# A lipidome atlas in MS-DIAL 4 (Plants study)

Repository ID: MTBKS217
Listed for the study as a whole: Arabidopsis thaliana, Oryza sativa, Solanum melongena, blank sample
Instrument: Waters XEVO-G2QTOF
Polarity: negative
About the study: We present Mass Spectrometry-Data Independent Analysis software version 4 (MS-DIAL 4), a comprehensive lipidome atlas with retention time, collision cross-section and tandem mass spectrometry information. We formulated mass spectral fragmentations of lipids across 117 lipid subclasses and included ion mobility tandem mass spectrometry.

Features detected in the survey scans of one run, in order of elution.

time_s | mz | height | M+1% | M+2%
742 | 134.036 | 3.5e2 | - | -
742 | 137.034 | 2.5e2 | - | -
743 | 106.041 | 4.8e2 | - | -
743 | 127.051 | 2.7e2 | - | -
743 | 243.899 | 2.6e2 | - | -
743 | 181.939 | 2.2e2 | - | -
743 | 148.050 | 2.9e2 | - | -
744 | 187.938 | 3.6e2 | - | -
744 | 159.976 | 5.0e2 | - | -
744 | 142.878 | 3.7e2 | - | -
744 | 195.810 | 2.5e2 | - | -
744 | 150.069 | 3.2e2 | - | -
744 | 136.052 | 4.4e2 | - | -
744 | 110.041 | 3.4e2 | - | -
744 | 179.858 | 2.8e2 | - | -
744 | 112.999 | 2.7e2 | - | -
745 | 124.053 | 5.6e2 | - | -
745 | 219.848 | 3.6e2 | - | -
745 | 130.993 | 2.9e2 | - | -
745 | 485.284 | 2.7e2 | - | -
745 | 159.898 | 3.9e2 | - | -
746 | 136.046 | 3.9e2 | - | -
746 | 125.035 | 2.9e2 | - | -
746 | 162.893 | 2.2e2 | - | -
746 | 255.826 | 2.3e2 | - | -
746 | 134.039 | 2.3e2 | - | -
746 | 112.999 | 3.1e2 | - | -
747 | 123.056 | 3.6e2 | - | -
747 | 201.955 | 2.4e2 | - | -
747 | 110.045 | 2.5e2 | - | -
747 | 255.822 | 3.4e2 | - | -
747 | 693.449 | 2.2e2 | - | -
748 | 322.717 | 6.4e2 | - | -
748 | 144.884 | 3.6e2 | - | -
748 | 695.465 | 2.5e2 | - | -
749 | 359.877 | 2.3e2 | - | -
749 | 187.942 | 4.6e2 | - | -
749 | 110.042 | 4.6e2 | - | -
749 | 102.933 | 2.9e2 | - | -
749 | 127.049 | 3.2e2 | - | -
